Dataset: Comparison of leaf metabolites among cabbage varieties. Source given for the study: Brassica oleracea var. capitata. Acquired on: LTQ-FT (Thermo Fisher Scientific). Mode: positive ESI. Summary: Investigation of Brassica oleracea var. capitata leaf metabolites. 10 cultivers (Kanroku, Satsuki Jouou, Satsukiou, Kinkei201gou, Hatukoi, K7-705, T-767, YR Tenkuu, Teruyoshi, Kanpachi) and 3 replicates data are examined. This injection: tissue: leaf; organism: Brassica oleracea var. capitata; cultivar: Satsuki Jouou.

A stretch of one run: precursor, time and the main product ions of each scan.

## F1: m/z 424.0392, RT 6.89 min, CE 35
{141.760, 75} / {143.255, 19} / {182.122, 30} / {343.981, 100} / {354.278, 40}

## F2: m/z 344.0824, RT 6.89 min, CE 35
{118.109, 26} / {132.124, 7} / {182.071, 100} / {311.067, 15} / {326.290, 5}

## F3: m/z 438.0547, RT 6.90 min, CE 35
{163.188, 94} / {195.859, 36} / {229.994, 75} / {264.053, 100} / {276.206, 33} / {358.099, 36} / {420.653, 37}

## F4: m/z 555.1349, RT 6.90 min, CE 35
{229.266, 6} / {275.880, 5} / {325.193, 16} / {357.881, 100} / {407.745, 8} / {437.171, 9} / {438.054, 31} / {474.707, 29}

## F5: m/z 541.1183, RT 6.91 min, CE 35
{182.106, 27} / {298.340, 15} / {299.231, 9} / {309.744, 4} / {310.925, 3} / {332.163, 6} / {343.956, 100} / {378.412, 7} / {423.232, 10} / {424.065, 4} / {458.470, 7} / {459.966, 17} / {460.799, 58} / {506.906, 25}

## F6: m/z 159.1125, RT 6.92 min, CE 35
{76.945, 2} / {113.147, 5} / {117.070, 3} / {127.113, 9} / {131.168, 3} / {141.054, 100} / {142.166, 4}

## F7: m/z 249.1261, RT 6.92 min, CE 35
{72.188, 3} / {118.128, 100}

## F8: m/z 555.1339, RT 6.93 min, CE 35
{196.095, 66} / {229.913, 2} / {272.227, 10} / {357.789, 100} / {358.412, 3} / {359.142, 7} / {437.712, 20} / {473.917, 8} / {474.856, 32} / {519.487, 17} / {527.403, 32}

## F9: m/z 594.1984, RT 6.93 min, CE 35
{239.216, 22} / {346.909, 22} / {394.859, 62} / {411.051, 38} / {414.073, 100} / {415.390, 52} / {450.698, 8} / {476.988, 11} / {576.369, 38}

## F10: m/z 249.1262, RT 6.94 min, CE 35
{72.161, 3} / {118.115, 100}

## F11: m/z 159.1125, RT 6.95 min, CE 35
{97.118, 4} / {103.123, 3} / {113.133, 4} / {114.156, 3} / {127.000, 8} / {131.100, 5} / {141.061, 100} / {142.158, 6}

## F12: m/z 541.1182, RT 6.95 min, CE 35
{182.002, 55} / {339.830, 25} / {343.935, 53} / {351.102, 16} / {423.897, 10} / {460.160, 100} / {461.081, 27} / {467.530, 19} / {474.528, 40} / {523.612, 39}

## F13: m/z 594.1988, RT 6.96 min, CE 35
{217.043, 4} / {219.047, 6} / {255.048, 6} / {298.339, 6} / {315.908, 15} / {321.123, 8} / {332.775, 10} / {334.128, 11} / {342.081, 13} / {346.973, 63} / {351.966, 100} / {353.095, 6} / {363.891, 6} / {368.709, 14} / {380.994, 75} / {382.207, 59} / {395.108, 12} / {396.224, 15} / {413.684, 78} / {429.136, 11} / {429.981, 3} / {435.770, 14} / {443.180, 10} / {444.062, 8} / {447.914, 10} / {454.150, 11} / {459.796, 9} / {462.215, 15} / {465.044, 6} / {479.184, 14} / {494.930, 48} / {514.089, 28} / {527.094, 15} / {561.599, 36} / {575.818, 26} / {576.514, 4}

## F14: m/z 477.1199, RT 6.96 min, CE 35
{163.137, 10} / {195.117, 4} / {217.088, 2} / {258.151, 5} / {264.228, 3} / {277.051, 4} / {278.135, 2} / {279.813, 16} / {283.278, 2} / {293.996, 2} / {300.954, 9} / {303.235, 10} / {314.937, 38} / {317.296, 3} / {336.796, 5} / {356.224, 10} / {356.933, 3} / {359.814, 61} / {361.293, 5} / {369.742, 2} / {396.846, 100} / {403.394, 3} / {421.464, 2} / {442.261, 7} / {459.133, 37} / {460.158, 9} / {468.397, 3}

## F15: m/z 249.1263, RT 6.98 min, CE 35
{101.102, 9} / {104.081, 3} / {115.094, 29} / {119.942, 3} / {159.166, 2} / {173.065, 100} / {174.966, 3} / {190.878, 3} / {231.068, 23} / {232.106, 9}

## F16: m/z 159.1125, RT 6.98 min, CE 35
{99.047, 3} / {113.152, 3} / {114.102, 2} / {127.121, 12} / {131.112, 7} / {141.071, 100} / {142.114, 9}

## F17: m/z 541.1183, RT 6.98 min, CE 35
{168.006, 24} / {201.123, 8} / {332.044, 7} / {337.976, 11} / {339.382, 11} / {343.934, 25} / {360.864, 9} / {365.078, 34} / {372.043, 11} / {378.699, 16} / {407.330, 21} / {425.267, 26} / {460.836, 100} / {492.661, 10} / {522.537, 39} / {523.290, 10}

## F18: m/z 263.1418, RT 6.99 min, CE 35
{132.082, 42} / {146.110, 100} / {226.977, 2} / {228.071, 11} / {245.078, 21} / {246.085, 6}

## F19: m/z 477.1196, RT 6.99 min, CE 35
{195.241, 5} / {202.985, 7} / {212.168, 3} / {219.151, 7} / {226.962, 2} / {234.912, 3} / {244.145, 3} / {272.895, 2} / {276.128, 5} / {277.163, 10} / {279.826, 8} / {283.246, 3} / {290.013, 7} / {301.037, 11} / {311.029, 4} / {311.993, 5} / {314.759, 11} / {342.803, 16} / {345.241, 4} / {346.215, 7} / {346.927, 3} / {358.895, 3} / {359.881, 35} / {379.081, 5} / {391.390, 3} / {396.346, 7} / {397.040, 100} / {397.764, 3} / {441.081, 4} / {445.142, 5} / {458.167, 13} / {459.367, 6}

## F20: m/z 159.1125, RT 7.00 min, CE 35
{97.069, 7} / {113.079, 7} / {117.082, 3} / {127.058, 5} / {131.171, 3} / {141.040, 100} / {142.174, 8}

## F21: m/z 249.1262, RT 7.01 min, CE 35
{118.120, 100} / {173.203, 6}

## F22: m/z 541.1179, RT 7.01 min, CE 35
{243.138, 23} / {274.891, 17} / {339.054, 56} / {343.916, 19} / {379.182, 17} / {411.430, 15} / {413.132, 9} / {456.397, 12} / {460.356, 100} / {480.470, 6} / {483.926, 30} / {495.329, 18} / {523.974, 37}

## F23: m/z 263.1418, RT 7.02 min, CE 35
{129.128, 3} / {132.166, 33} / {134.139, 2} / {146.179, 100} / {228.128, 7} / {245.057, 18} / {245.997, 6}

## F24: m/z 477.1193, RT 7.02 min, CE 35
{195.010, 6} / {196.149, 4} / {230.193, 2} / {235.098, 4} / {250.215, 8} / {262.038, 8} / {263.329, 5} / {275.183, 6} / {276.862, 8} / {279.314, 6} / {280.113, 4} / {285.246, 3} / {288.982, 3} / {296.894, 7} / {299.140, 7} / {301.067, 24} / {319.182, 5} / {331.089, 8} / {334.915, 2} / {342.794, 7} / {343.990, 3} / {345.245, 6} / {347.864, 7} / {354.357, 3} / {358.975, 2} / {360.124, 12} / {362.044, 6} / {369.226, 3} / {375.122, 4} / {376.167, 4} / {378.845, 3} / {387.008, 3} / {397.038, 100} / {403.167, 12} / {441.092, 8} / {460.215, 12}

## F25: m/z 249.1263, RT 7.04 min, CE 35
{115.138, 3} / {117.160, 3} / {118.144, 100} / {173.142, 10} / {231.012, 2}

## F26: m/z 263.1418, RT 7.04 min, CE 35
{118.096, 100} / {132.083, 18} / {228.068, 6} / {245.031, 12} / {246.114, 4}

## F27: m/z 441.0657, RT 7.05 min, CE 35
{162.163, 8} / {179.086, 15} / {199.249, 6} / {210.849, 4} / {219.164, 5} / {226.992, 3} / {263.107, 16} / {267.069, 3} / {272.817, 4} / {283.929, 5} / {289.235, 2} / {302.246, 24} / {303.031, 2} / {307.088, 38} / {308.051, 6} / {312.133, 51} / {320.384, 2} / {323.140, 2} / {324.064, 5} / {331.364, 3} / {343.884, 10} / {347.660, 7} / {359.104, 6} / {366.189, 4} / {377.098, 100} / {380.393, 7} / {393.023, 2} / {410.901, 9} / {422.959, 38} / {423.690, 45} / {431.670, 6}

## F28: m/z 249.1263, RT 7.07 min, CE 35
{118.140, 100} / {173.116, 14} / {230.945, 3}

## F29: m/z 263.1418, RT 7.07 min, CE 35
{132.077, 25} / {146.164, 100} / {227.011, 3} / {228.031, 9} / {245.079, 24} / {246.079, 10}

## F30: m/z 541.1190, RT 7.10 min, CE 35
{311.950, 7} / {330.302, 4} / {338.309, 11} / {339.299, 14} / {343.972, 11} / {360.912, 21} / {378.221, 13} / {379.116, 35} / {397.410, 16} / {407.106, 19} / {411.975, 9} / {424.143, 12} / {428.390, 24} / {460.901, 7} / {469.152, 13} / {491.931, 100} / {505.838, 12} / {523.412, 13} / {524.217, 5}

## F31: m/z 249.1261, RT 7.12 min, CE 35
{117.160, 15} / {173.113, 100} / {175.064, 5} / {191.108, 2} / {231.094, 15} / {232.030, 3}

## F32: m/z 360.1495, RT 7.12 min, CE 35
{127.165, 8} / {145.123, 2} / {163.030, 6} / {180.160, 8} / {185.060, 2} / {198.144, 7} / {213.105, 2} / {259.160, 3} / {270.126, 4} / {276.718, 5} / {279.814, 3} / {289.071, 14} / {305.925, 2} / {307.155, 6} / {316.108, 2} / {324.114, 17} / {324.964, 100} / {342.123, 33} / {342.876, 40}

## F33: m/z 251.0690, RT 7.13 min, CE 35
{105.097, 2} / {118.120, 4} / {122.093, 100} / {130.146, 14} / {188.091, 4} / {205.006, 3} / {233.186, 7} / {234.110, 23}

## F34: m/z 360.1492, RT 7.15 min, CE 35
{118.067, 13} / {145.014, 3} / {166.173, 3} / {180.035, 5} / {198.054, 2} / {258.860, 4} / {289.009, 6} / {300.172, 2} / {306.706, 10} / {323.991, 9} / {324.781, 100} / {341.400, 9} / {342.745, 58}

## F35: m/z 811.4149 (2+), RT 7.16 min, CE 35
{308.215, 2} / {456.231, 2} / {666.094, 13} / {666.850, 5} / {679.740, 15} / {680.472, 48} / {681.343, 3} / {722.705, 13} / {723.496, 4} / {727.695, 4} / {728.414, 3} / {736.675, 100} / {737.492, 32} / {780.194, 3} / {788.177, 10} / {788.806, 12} / {789.640, 2} / {793.659, 11} / {794.448, 2} / {801.834, 4} / {802.564, 3} / {994.440, 2} / {995.523, 3} / {1065.491, 4} / {1066.490, 5} / {1067.500, 3} / {1164.582, 10} / {1165.542, 16} / {1166.500, 4} / {1221.519, 5} / {1222.606, 8} / {1223.545, 3} / {1359.520, 2}

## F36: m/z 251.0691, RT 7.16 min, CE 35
{122.093, 100} / {130.173, 14} / {188.075, 4} / {205.133, 2} / {233.052, 9} / {234.034, 21}

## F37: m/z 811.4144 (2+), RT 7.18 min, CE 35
{308.265, 2} / {538.190, 2} / {666.085, 10} / {667.022, 4} / {671.345, 2} / {679.878, 30} / {680.538, 30} / {681.394, 2} / {722.373, 7} / {723.138, 8} / {727.628, 4} / {728.623, 2} / {736.647, 100} / {737.444, 21} / {788.164, 19} / {789.022, 5} / {793.031, 3} / {793.702, 8} / {801.697, 5} / {994.468, 3} / {995.485, 2} / {1065.551, 5} / {1066.606, 5} / {1164.553, 13} / {1165.594, 13} / {1166.712, 4} / {1221.563, 5} / {1222.587, 6}

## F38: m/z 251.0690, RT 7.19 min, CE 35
{118.158, 2} / {122.083, 100} / {130.116, 13} / {188.133, 3} / {205.077, 2} / {233.056, 7} / {234.068, 24}

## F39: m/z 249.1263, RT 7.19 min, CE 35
{101.034, 4} / {114.992, 19} / {117.037, 6} / {118.092, 100} / {172.999, 65} / {175.092, 3} / {231.035, 8}

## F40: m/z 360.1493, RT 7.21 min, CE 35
{118.052, 5} / {144.986, 2} / {163.001, 7} / {165.980, 4} / {180.082, 9} / {185.092, 2} / {198.008, 7} / {269.855, 2} / {288.716, 12} / {306.799, 9} / {315.896, 3} / {323.803, 11} / {324.902, 100} / {342.226, 31} / {342.876, 46}
